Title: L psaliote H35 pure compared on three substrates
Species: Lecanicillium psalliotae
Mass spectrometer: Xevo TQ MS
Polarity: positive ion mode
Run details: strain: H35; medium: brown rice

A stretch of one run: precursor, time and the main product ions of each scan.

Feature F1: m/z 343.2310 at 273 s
strong (>30%): 278.248 296.259
medium (5-30%): 279.250 297.261 324.253
weak (<5%): 280.259 306.242

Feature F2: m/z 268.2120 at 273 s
strong (>30%): 268.264
medium (5-30%): 267.252
weak (<5%): 268.312

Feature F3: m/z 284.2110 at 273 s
strong (>30%): 266.247
medium (5-30%): 267.251
weak (<5%): 113.098

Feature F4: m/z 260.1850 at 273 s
strong (>30%): 105.073 117.065 133.101 137.060 154.086 162.097 180.064 191.071 192.098 201.162 202.087 216.096 216.138 218.117 232.207 233.061 245.043
medium (5-30%): 96.081 109.102 160.120 235.113 243.023 244.058 246.138 246.153

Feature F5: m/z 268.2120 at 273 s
strong (>30%): 268.263
medium (5-30%): 267.250
weak (<5%): 267.093

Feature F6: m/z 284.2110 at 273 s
strong (>30%): 266.247
medium (5-30%): 267.250
weak (<5%): 121.100

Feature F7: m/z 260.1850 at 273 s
strong (>30%): 95.085 107.082 120.076 134.093 145.103 148.109 157.070 161.062 164.107 191.069 215.028 218.149 219.093 222.107 230.128 231.100 243.123 243.207 244.134 245.073 246.133 246.151

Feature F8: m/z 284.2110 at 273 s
strong (>30%): 266.247
medium (5-30%): 267.250
weak (<5%): 257.083

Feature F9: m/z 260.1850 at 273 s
strong (>30%): 105.072 110.099 119.081 155.086 161.064 191.071 213.121 217.080 219.051 219.201 221.075 231.094 234.143 235.044 241.095 243.061 243.175 244.057

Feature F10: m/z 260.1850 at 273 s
strong (>30%): 81.073 107.072 107.085 131.083 167.033 188.074 191.070 194.080 202.083 207.067 220.038 221.080 231.043 235.058 241.082 242.078 243.022 243.066 243.096 243.206 245.065

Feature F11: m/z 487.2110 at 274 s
strong (>30%): 373.126 470.181 487.210
medium (5-30%): 234.115 345.131 374.130 442.225 452.167 469.193 471.187
weak (<5%): 251.135 314.104 317.137 318.143 321.109 330.108 346.140 355.148 366.169 367.095 384.185 387.147 388.140 397.114 398.144 399.145 400.135 401.134 415.120 424.168 443.187 443.234 444.326 453.166 454.183 472.192

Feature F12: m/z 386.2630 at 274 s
strong (>30%): 304.264 322.271 340.283 368.278
medium (5-30%): 168.100 245.202 248.129 256.095 267.115 271.137 279.252 281.265 323.272 324.287 327.121 341.287 350.269 355.107 356.150 358.287 369.286 370.142 370.166 370.216 372.235

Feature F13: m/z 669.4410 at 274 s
strong (>30%): 109.064 166.050 274.106 296.254
medium (5-30%): 83.052 93.062 110.068 135.043 140.069 180.067 205.055 232.086 246.105 248.094 256.060 266.244 275.110 278.245 289.216 297.256 314.268 315.270 324.246 342.265 344.266 346.169 360.275 361.282 439.154 486.361 526.174 594.198 651.262 651.381 653.341 654.339

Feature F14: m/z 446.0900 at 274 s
strong (>30%): 362.157 382.295 386.256 415.121 428.300
medium (5-30%): 143.073 149.097 192.065 193.126 214.110 221.100 242.172 248.175 306.172 333.143 340.269 351.236 364.288 368.257 368.283 382.089 382.254 386.288 388.242 398.262 400.289 400.312 403.127 403.223 414.108 423.099 428.251 429.306 430.309 431.108 432.149

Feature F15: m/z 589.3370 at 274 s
strong (>30%): 168.101 239.070 256.108 274.106 280.188 289.145 314.268 343.167 400.177 454.159 454.187 455.193 471.224 472.192 486.212 495.228 499.240 508.121 528.118 553.292 554.278 561.132 571.220 571.277 571.303 572.287 572.316 589.341
medium (5-30%): 136.078 332.114 390.158 430.118 484.096 532.263 541.104 575.301

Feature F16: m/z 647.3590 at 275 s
strong (>30%): 247.154 321.134 484.205 544.221 629.307 630.320
medium (5-30%): 199.182 222.075 227.181 259.135 272.112 304.149 315.095 343.230 366.126 375.147 382.127 411.106 418.176 435.138 437.113 458.105 460.159 474.099 475.241 486.198 503.200 546.197 569.278 570.260 588.304 596.264 614.316 631.324 632.260 632.341

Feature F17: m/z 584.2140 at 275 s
strong (>30%): 371.215
medium (5-30%): 81.073 123.116 202.106 203.116 313.102 324.214 372.223 395.193 491.244 569.285
weak (<5%): 202.124 222.096 262.178 274.153 325.223 326.168 340.165 373.219 388.132 397.232 413.165 432.222 473.229 485.238 487.217 528.275 538.318 554.192 566.256

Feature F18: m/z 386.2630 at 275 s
strong (>30%): 95.043 186.031 212.080 244.184 244.198 246.221 248.128 264.039 276.071 277.191 296.268 300.113 304.069 322.070 322.267 330.110 333.254 340.276 342.256 346.185 357.109 358.169 360.441 367.229 368.115 368.272 368.291 371.194 372.032

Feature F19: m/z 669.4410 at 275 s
strong (>30%): 109.064 274.107 342.265 378.082
medium (5-30%): 109.034 127.074 135.043 166.050 180.060 274.124 296.252 301.082 314.275 323.065 344.173 360.272 404.138 409.158 446.290 471.231 472.317 492.145 492.181 493.157 494.230 532.203 591.226 640.138 640.310 651.206 651.263 651.370 652.398 652.428 653.262 654.183

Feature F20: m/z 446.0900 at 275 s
strong (>30%): 382.294 400.300 428.298
medium (5-30%): 81.071 105.070 123.115 267.234 274.249 290.098 290.241 304.259 305.254 306.285 320.191 322.271 340.283 341.291 349.068 364.286 365.292 366.307 367.308 368.275 375.265 382.235 383.301 386.298 392.276 400.317 401.302 402.231 405.306 410.293 429.291 429.309 431.115

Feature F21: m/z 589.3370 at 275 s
strong (>30%): 168.100 193.092 220.101 250.071 267.096 289.145 324.093 343.167 345.088 350.220 351.076 375.150 376.154 378.238 394.158 402.002 405.263 428.050 442.219 443.115 454.136 454.183 475.240 487.237 528.121 543.236 544.237 549.256 571.276 571.312 575.294 575.318
medium (5-30%): 250.108 358.128 430.238 436.099

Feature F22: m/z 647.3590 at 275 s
strong (>30%): 69.076 86.097 199.182 207.026 211.117 227.173 245.146 281.079 287.137 312.090 314.281 332.149 333.115 357.151 376.267 396.188 420.115 420.135 423.129 447.082 456.228 470.186 473.311 475.248 483.238 484.200 501.141 529.258 543.162 602.195 629.305 629.367 630.210 630.306 630.364 631.323

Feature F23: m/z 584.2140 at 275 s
strong (>30%): 371.217
medium (5-30%): 123.115 202.108 216.125 324.219 331.185 372.218
weak (<5%): 81.072 99.047 101.020 115.039 145.048 397.230 422.152 453.292 566.287

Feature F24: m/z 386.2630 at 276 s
strong (>30%): 179.064 192.103 236.089 245.201 288.013 299.176 300.225 302.122 304.153 306.116 310.126 310.272 311.086 314.135 316.134 326.274 329.104 330.205 345.176 358.107 368.111 368.285 371.053

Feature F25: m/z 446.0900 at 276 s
strong (>30%): 320.185 364.282 382.292 400.298 400.317 401.309 428.301
medium (5-30%): 109.102 151.037 244.106 302.255 306.172 318.086 322.276 323.762 329.125 344.094 351.237 358.295 359.163 359.303 367.305 368.276 383.301 386.292 386.339 392.024 410.273 410.290 428.209 429.286 429.310

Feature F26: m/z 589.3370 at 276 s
strong (>30%): 486.210 557.274 571.296 573.258
medium (5-30%): 118.131 147.082 169.071 254.082 265.088 275.084 277.075 289.129 306.152 315.116 354.170 373.129 374.135 388.233 396.176 403.131 411.171 450.171 453.197 462.132 471.205 487.210 488.195 543.217 555.060 570.284 570.299 573.137 573.298

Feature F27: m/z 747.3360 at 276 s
strong (>30%): 109.063 136.073 147.079 154.088 218.129 251.105 291.087 299.145 331.130 335.091 359.194 382.207 384.143 389.104 403.175 410.148 439.135 442.136 458.126 459.115 519.157 533.149 544.118 554.136 571.154 574.082 580.245 587.333 614.243 627.454 629.224 684.210 713.590 715.230 729.215 731.304

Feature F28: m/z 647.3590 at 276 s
strong (>30%): 86.097 109.066 253.086 261.164 288.124 296.261 402.128 468.340 470.186 475.239 484.209 533.139 533.168 579.259 605.129 614.223 614.341 629.180 629.307 647.367
medium (5-30%): 84.073 234.169 248.124 274.103 311.085 314.262 344.120 418.156 427.109 500.217 511.242 530.401 615.338 615.367 631.334 632.313

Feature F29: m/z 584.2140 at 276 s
strong (>30%): 216.122
medium (5-30%): 102.091 123.116 159.065 202.106 217.125 242.138 306.157 324.217 371.217 538.332
weak (<5%): 84.080 99.045 115.038 166.086 298.200 372.218 482.144

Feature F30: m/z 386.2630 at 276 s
strong (>30%): 262.249 280.261 308.261 309.266 311.091 314.136 318.057 318.134 322.269 326.272 361.104 368.280 369.284 386.265
medium (5-30%): 247.049 263.249 290.067 292.183 300.047 323.087 323.277 324.282 329.115 340.282 344.173

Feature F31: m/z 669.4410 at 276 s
strong (>30%): 274.106 276.123 278.246 296.258 314.267 342.262 360.272 486.337 633.373 651.385 652.389 653.400
medium (5-30%): 95.050 109.064 111.081 135.043 137.059 157.085 166.050 170.120 193.047 248.082 266.251 292.117 322.111 322.128 324.255 343.259 361.279 468.332 470.346 487.345 617.363 634.378 635.387 654.400

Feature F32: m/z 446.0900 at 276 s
strong (>30%): 304.267 320.187 382.296 400.306 428.291
medium (5-30%): 174.114 203.110 235.155 242.156 249.033 292.268 294.044 322.273 325.103 328.136 331.083 340.285 364.286 371.135 376.192 377.053 383.299 387.179 389.062 401.114 402.225 415.227 418.142 418.300 428.169 428.251 430.225 431.228 431.258

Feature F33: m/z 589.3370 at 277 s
strong (>30%): 486.212 499.242 553.291 571.298 572.302
medium (5-30%): 125.053 166.047 175.042 210.148 221.118 274.114 287.026 334.102 374.118 379.050 385.143 406.179 410.199 419.147 425.159 425.202 427.186 430.161 438.235 440.099 473.201 487.205 487.226 500.249 514.263 554.294 570.274

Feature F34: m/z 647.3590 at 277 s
strong (>30%): 470.178 614.346 629.307 630.298
medium (5-30%): 86.098 109.065 128.109 135.041 180.068 216.137 274.080 288.122 296.257 314.268 342.262 343.235 360.276 384.273 385.064 404.145 409.170 427.179 434.155 435.139 444.197 453.162 471.178 475.242 484.192 516.258 569.279 570.286 604.142 615.355 630.362 631.309

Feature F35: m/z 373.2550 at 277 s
strong (>30%): 174.115 244.193 245.201
medium (5-30%): 175.117 231.184 246.204 278.246 293.247 296.258 301.187 302.198 303.205 310.274 314.270 333.206 338.269 356.279 357.285 358.261
weak (<5%): 159.092 161.107 229.171 232.188 266.247 297.262

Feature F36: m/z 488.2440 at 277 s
strong (>30%): 442.222 443.226 488.240
medium (5-30%): 273.197 318.141 346.138 373.125 374.133 384.180 387.153 388.160 423.164 429.208 444.219 455.190 472.293
weak (<5%): 288.121 314.135 325.059 326.069 330.099 333.147 354.265 358.090 359.096 366.168 375.136 381.110 385.171 393.145 413.149 424.167 429.172 456.188 469.200

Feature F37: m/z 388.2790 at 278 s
strong (>30%): 293.248 310.275 370.295
medium (5-30%): 97.065 275.237 292.263 294.252 311.278 320.258 321.243 328.286 338.268 371.297
weak (<5%): 113.096 257.225 295.252 321.266 352.284

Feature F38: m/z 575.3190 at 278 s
strong (>30%): 472.195 557.283 558.288
medium (5-30%): 166.084 289.140 311.094 315.123 316.125 369.171 429.187 437.148 437.166 454.182 473.199 490.190 539.280 556.269 557.226 558.231 559.163 559.286
weak (<5%): 135.045 290.176 407.285 409.157 416.127 433.157 443.144 458.143 490.208

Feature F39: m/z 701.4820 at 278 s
strong (>30%): 109.065 288.123 360.273
medium (5-30%): 135.044 153.056 166.049 180.063 256.102 262.105 274.108 278.244 284.252 289.122 296.238 296.258 314.268 315.270 324.252 342.251 342.266 361.277 411.089 415.236 542.147 569.330 586.302 640.180 647.388 649.371 665.382 665.419 683.416 684.336
weak (<5%): 280.258 418.077 685.397

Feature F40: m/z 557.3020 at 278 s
strong (>30%): 154.089 316.190 334.203 514.279 515.279 538.265 539.274
medium (5-30%): 317.197 328.121 344.139 359.127 372.180 394.282 399.163 399.198 400.204 405.060 424.183 439.191 440.207 446.170 458.194 458.225 468.220 471.240 472.183 482.198 483.177 495.281 513.255 521.257 526.205 538.241 539.237 540.231 540.293
